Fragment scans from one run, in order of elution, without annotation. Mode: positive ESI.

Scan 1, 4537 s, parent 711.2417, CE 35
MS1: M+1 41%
strong (>30%): 234.237 291.189 323.212 517.149 693.778 694.466
medium (5-30%): 231.178 292.168 294.705 324.278 485.312 517.956 565.510 590.841

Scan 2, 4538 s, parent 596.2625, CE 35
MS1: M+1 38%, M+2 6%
strong (>30%): 564.364
medium (5-30%): 293.040 386.238 396.262 402.185 412.356 428.311 435.407 461.264 489.346 521.255 546.437 578.318
weak (<5%): 362.380

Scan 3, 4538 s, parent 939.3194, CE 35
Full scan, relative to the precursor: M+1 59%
strong (>30%): 382.123 451.212 469.278 696.380 733.431 791.601 858.163 920.360 921.442
medium (5-30%): 326.405 428.481 547.312 585.478 776.702

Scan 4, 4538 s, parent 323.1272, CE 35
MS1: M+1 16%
strong (>30%): 291.159
medium (5-30%): 161.017 247.105 295.280
weak (<5%): 199.101 263.183 277.132 305.277

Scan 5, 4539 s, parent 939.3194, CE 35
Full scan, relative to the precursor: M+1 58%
strong (>30%): 443.245 554.769 608.621 672.728 699.256 747.597 801.593 806.812 819.169 858.404 863.714 920.404 921.628 924.505

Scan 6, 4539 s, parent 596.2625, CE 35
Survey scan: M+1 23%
strong (>30%): 564.265
medium (5-30%): 293.142 353.237 386.269 396.168 402.220 412.275 435.191 444.215 461.328 489.262 521.364 546.281
weak (<5%): 362.348

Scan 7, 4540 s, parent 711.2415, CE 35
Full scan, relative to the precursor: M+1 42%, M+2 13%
strong (>30%): 291.177 292.127 323.010 517.057 517.990 693.536 694.614
medium (5-30%): 204.162 324.256 355.088 445.368 565.549 583.305 587.614

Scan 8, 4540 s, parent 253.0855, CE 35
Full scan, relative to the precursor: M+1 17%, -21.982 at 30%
strong (>30%): 151.031
medium (5-30%): 128.924 197.135 225.141 235.191 238.067
weak (<5%): 152.029 155.014 178.940 206.947 211.186 232.107 234.101 243.820

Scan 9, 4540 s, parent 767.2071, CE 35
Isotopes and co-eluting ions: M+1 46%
strong (>30%): 573.162
medium (5-30%): 395.285 411.262 587.304 723.242
weak (<5%): 523.424 525.558 583.561 620.016 693.455 748.502 749.513

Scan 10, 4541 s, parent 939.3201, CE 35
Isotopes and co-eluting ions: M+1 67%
strong (>30%): 773.990 819.401 846.520 854.675 857.843 891.885 894.544 920.439
medium (5-30%): 552.854 690.404 692.573 790.471 851.144 924.690

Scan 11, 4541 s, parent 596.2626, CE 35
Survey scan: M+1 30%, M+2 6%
strong (>30%): 564.305
medium (5-30%): 293.204 386.350 396.140 402.172 412.228 428.254 435.241 444.222 461.242 489.285 521.440 546.417 578.386

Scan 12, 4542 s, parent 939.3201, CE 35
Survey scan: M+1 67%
strong (>30%): 543.415 635.282 680.999 755.282 772.667 783.296 800.777
medium (5-30%): 645.342 663.234 725.335 737.417 801.587 920.793 922.902

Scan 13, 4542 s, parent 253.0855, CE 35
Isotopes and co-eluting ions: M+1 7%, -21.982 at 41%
strong (>30%): 151.078 235.241
medium (5-30%): 129.130 152.022 167.068 179.137 197.164 217.137 225.200 238.043
weak (<5%): 165.108 175.016 207.124 224.213

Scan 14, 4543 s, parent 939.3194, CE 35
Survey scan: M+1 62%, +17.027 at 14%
strong (>30%): 663.216 681.070 755.353 772.857 783.263 801.008
medium (5-30%): 543.136 617.491 635.316 644.947 737.549 809.700 811.625 895.014

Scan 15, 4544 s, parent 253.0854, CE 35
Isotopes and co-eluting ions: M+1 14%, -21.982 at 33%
strong (>30%): 150.940 235.191
medium (5-30%): 128.964 151.993 179.173 197.186 217.176 225.060 238.142
weak (<5%): 103.068 105.038 170.923 175.088 193.235

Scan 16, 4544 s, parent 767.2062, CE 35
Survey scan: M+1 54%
strong (>30%): 573.234
medium (5-30%): 723.140 748.429 749.496
weak (<5%): 253.119 395.176 407.255 411.211 491.269 543.647 614.051 708.914 716.491 734.497

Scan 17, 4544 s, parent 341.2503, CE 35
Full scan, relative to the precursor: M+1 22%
strong (>30%): 323.278
medium (5-30%): 247.284 256.255 309.163
weak (<5%): 109.088 121.060 135.121 147.058 149.190 160.992 245.210 285.226 305.170

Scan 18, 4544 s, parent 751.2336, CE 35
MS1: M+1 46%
strong (>30%): 557.293 558.283 708.440
medium (5-30%): 395.211 707.424
weak (<5%): 321.214 373.123 396.135 734.001

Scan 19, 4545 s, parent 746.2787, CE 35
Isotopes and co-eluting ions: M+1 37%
strong (>30%): 467.221 485.139 558.327 578.555 605.817 727.824 728.633
medium (5-30%): 287.161 415.131 628.462 666.005 670.422 700.427 715.048

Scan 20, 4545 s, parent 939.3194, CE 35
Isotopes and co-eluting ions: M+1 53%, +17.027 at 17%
strong (>30%): 635.362 755.282 800.824
medium (5-30%): 561.320 633.141 645.248 653.478 663.220 680.945 736.982 783.165 920.974 921.584 922.388

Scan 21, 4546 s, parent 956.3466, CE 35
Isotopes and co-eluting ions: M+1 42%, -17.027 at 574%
strong (>30%): 661.589 693.661 780.595 791.560 801.205 808.352 826.469 827.437 894.724 909.654 911.640 927.728 937.420 938.623

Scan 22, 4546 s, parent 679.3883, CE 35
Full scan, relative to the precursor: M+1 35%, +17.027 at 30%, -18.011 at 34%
strong (>30%): 532.316 660.698 661.512 669.945
medium (5-30%): 355.216 475.722 506.352 549.217 550.378 574.594 591.491 620.107 649.197 657.472

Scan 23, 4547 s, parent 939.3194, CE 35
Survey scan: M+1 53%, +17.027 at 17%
strong (>30%): 635.389 636.414 664.193 773.858 800.794 802.008 922.149 922.795
medium (5-30%): 646.541 755.282 756.226 783.770 793.706 811.522

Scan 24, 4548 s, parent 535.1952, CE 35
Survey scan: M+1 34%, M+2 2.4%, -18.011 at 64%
strong (>30%): 163.046 177.117 373.162 516.481 517.407
medium (5-30%): 323.392 341.238 367.417 454.439 477.537 489.092 499.378 507.536 512.533

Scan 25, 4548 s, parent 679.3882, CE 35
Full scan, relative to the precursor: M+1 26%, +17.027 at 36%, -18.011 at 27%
strong (>30%): 532.499 661.305
medium (5-30%): 349.372 507.331 515.431 550.082 596.608 609.473 625.484 631.204 633.263 647.279 648.079 650.657

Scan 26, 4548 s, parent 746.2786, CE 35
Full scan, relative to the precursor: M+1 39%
strong (>30%): 567.121 710.374 727.563 728.579
medium (5-30%): 409.100 489.586 512.725 577.585 590.416 592.210 614.815 684.749 686.241 712.548

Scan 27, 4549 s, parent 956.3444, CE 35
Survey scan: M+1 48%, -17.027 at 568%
strong (>30%): 808.723 826.590 910.397 937.526 938.213
medium (5-30%): 323.115 689.307 723.964 790.604 791.823 857.269 892.561 897.065 925.510

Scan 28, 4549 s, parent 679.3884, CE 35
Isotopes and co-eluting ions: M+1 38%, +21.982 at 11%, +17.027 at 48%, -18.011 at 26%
strong (>30%): 660.624 661.492
medium (5-30%): 348.354 503.484 509.407 516.747 532.686 550.242 555.413 583.547 617.712 634.889 650.505 651.757

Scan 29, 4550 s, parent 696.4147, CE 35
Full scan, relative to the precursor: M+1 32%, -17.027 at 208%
strong (>30%): 462.368 566.445 631.860 636.754 666.445 677.883 678.633 679.560
medium (5-30%): 234.221 378.395 472.424 508.804 549.020 660.594

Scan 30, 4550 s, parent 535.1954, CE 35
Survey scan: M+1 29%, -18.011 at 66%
strong (>30%): 163.104 177.182 373.122 516.308 517.329
medium (5-30%): 291.068 297.181 355.426 446.546 462.201 475.522 476.549 489.122 518.332

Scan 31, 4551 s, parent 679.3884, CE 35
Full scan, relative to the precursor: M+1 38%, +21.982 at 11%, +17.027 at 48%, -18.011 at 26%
strong (>30%): 599.856 605.395 661.766 662.618
medium (5-30%): 265.329 380.775 425.013 514.738 542.136 576.954 583.823 606.327 620.122 633.818

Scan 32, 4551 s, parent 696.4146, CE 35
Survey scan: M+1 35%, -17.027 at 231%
strong (>30%): 234.040 462.466 636.583 664.693 677.887 678.693
medium (5-30%): 383.339 438.191 534.531 543.936 547.978 567.545 607.483 608.577

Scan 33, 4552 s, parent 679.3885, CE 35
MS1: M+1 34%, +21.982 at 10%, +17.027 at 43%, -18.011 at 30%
strong (>30%): 551.356 661.885 662.567
medium (5-30%): 333.410 359.383 429.275 482.484 522.532 533.528 539.101 565.572 620.316 624.217 657.666

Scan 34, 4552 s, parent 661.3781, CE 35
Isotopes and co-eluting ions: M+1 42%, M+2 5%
strong (>30%): 337.347 371.312 445.310 463.348 481.316
medium (5-30%): 245.299 353.340 379.308 389.472 407.262 421.383 427.362 499.449 643.578

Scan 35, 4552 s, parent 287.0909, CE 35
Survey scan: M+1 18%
strong (>30%): 202.996
weak (<5%): 201.041

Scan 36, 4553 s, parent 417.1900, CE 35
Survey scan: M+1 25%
strong (>30%): 203.117 213.139 227.144 241.108 245.189 288.257 319.221 329.317 333.187 357.261 389.272 399.293 400.238
medium (5-30%): 181.061

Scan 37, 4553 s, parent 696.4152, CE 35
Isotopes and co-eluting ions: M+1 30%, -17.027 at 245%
strong (>30%): 234.083 235.076 430.268 532.829 580.372 608.628 636.341 660.239 677.926 678.587 679.512 683.007
medium (5-30%): 553.724 598.164

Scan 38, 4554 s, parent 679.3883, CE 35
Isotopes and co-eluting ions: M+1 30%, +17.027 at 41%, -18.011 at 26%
strong (>30%): 551.155 605.610 606.741 661.574 662.454
medium (5-30%): 360.263 411.732 479.260 507.536 549.996 609.575 620.556 636.621 663.591

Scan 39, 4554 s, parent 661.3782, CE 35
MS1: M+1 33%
strong (>30%): 337.401 371.387 445.384 463.457 481.296 499.333
medium (5-30%): 245.167 317.324 343.396 353.385 379.465 389.424 407.422 427.413

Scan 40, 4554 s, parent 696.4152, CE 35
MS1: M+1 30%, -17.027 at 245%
strong (>30%): 636.533 679.247
medium (5-30%): 335.122 436.460 595.244 609.627 621.592 633.236 638.457 651.148 652.537 655.809 679.911 688.427

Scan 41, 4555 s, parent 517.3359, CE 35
strong (>30%): 176.941 291.153 323.150 359.440 485.251 499.347
medium (5-30%): 161.106 199.140 337.178 371.335 456.419 471.493 500.346 507.781

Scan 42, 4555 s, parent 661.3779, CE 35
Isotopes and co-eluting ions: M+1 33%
strong (>30%): 337.412 445.453 463.402 481.487
medium (5-30%): 329.250 335.298 353.279 371.398 379.288 407.376 421.445 427.416 499.224 643.396

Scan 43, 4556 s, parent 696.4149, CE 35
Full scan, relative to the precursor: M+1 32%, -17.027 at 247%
strong (>30%): 679.290
medium (5-30%): 331.263 337.270 455.513 465.091 523.188 541.399 550.700 607.504 636.338 637.547 651.755 653.698 660.909

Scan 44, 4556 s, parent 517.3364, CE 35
strong (>30%): 177.077 291.204 323.137 485.224 499.472
medium (5-30%): 355.038 371.386 393.142 428.656 452.405 480.015 498.440 500.330 508.598

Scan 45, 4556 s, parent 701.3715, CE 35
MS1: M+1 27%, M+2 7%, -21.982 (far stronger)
strong (>30%): 539.445
medium (5-30%): 540.517
weak (<5%): 347.132 365.287 421.204 571.496

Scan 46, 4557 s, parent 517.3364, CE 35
strong (>30%): 184.019 500.412

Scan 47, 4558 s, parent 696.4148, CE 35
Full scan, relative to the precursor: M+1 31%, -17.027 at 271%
strong (>30%): 550.176 636.328 637.559 678.906 679.697
medium (5-30%): 324.264 470.420 483.492 493.378 513.277 549.187 559.202 625.076 661.348

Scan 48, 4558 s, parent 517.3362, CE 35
strong (>30%): 177.104 291.261 323.232 359.264 485.280 499.270
medium (5-30%): 359.888 371.266 385.382 388.182 471.279 475.503 481.411 500.343

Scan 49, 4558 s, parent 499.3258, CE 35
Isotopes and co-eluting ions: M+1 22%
strong (>30%): 337.307 463.377 481.256
medium (5-30%): 245.305 263.212 305.202 335.278 353.306 371.338 379.330 389.463 407.331 427.469 445.423

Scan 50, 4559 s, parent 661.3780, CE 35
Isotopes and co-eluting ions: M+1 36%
strong (>30%): 337.348 445.371 463.400 481.321 499.262
medium (5-30%): 263.322 338.406 353.308 371.290 389.303 421.384 446.397 464.386 482.370

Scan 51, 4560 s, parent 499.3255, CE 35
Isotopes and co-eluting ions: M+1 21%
strong (>30%): 337.401 445.383 481.339
medium (5-30%): 245.284 263.224 305.310 317.322 335.343 353.358 371.380 389.280 407.393 427.446 463.382

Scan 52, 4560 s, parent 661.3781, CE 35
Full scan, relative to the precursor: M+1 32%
strong (>30%): 337.316 445.367 463.425 481.331
medium (5-30%): 347.278 353.289 371.268 379.207 389.442 421.333 427.335 464.447 499.353 643.493

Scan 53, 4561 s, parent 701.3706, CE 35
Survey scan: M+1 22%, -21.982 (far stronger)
strong (>30%): 539.431
medium (5-30%): 540.502
weak (<5%): 365.265 421.305 571.363

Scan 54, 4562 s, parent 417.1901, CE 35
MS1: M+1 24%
strong (>30%): 185.195 199.125 203.162 213.072 227.151 241.212 245.200 293.241 319.216 329.266 333.166 357.264 389.357 399.311

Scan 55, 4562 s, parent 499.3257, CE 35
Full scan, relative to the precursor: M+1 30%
strong (>30%): 337.337 445.400 481.311
medium (5-30%): 183.101 245.232 263.319 317.176 335.389 353.390 371.445 389.416 407.315 427.356 463.436

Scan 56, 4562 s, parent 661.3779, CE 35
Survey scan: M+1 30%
strong (>30%): 337.288 445.371 463.292 481.354
medium (5-30%): 263.278 338.318 353.439 371.356 407.325 421.350 446.424 464.470 482.438 499.404

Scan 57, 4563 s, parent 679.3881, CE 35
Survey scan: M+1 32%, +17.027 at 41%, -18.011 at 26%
strong (>30%): 301.225 543.304 549.275 663.429
medium (5-30%): 252.273 361.762 525.498 561.217 601.979 607.291 619.710 635.021 636.985 664.392

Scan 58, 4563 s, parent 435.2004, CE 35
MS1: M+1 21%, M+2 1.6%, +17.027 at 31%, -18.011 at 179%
strong (>30%): 417.215
medium (5-30%): 205.054 245.210 259.183 265.037 293.214 309.133 339.265 347.258 389.150 399.250 403.362 418.138
weak (<5%): 375.384

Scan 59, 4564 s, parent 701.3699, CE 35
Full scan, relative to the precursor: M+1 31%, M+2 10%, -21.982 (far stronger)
strong (>30%): 539.411
medium (5-30%): 540.489
weak (<5%): 347.120 365.237 421.192 571.413

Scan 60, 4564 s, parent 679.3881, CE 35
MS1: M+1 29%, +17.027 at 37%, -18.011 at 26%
strong (>30%): 301.158 462.981 464.032 549.287 551.414 552.375 649.324 663.649
medium (5-30%): 543.351 545.643 594.977 621.573 630.421 645.831

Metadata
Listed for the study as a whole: Petroselinum crispum, blank sample
Mass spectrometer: LTQ-FT (Thermo Fisher Scientific)
Run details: treatment: cultivation shelf grown; organism: Petroselinum crispum; cultivar: Paramount; tissue: root
Project: LC-MS analysis of parsley
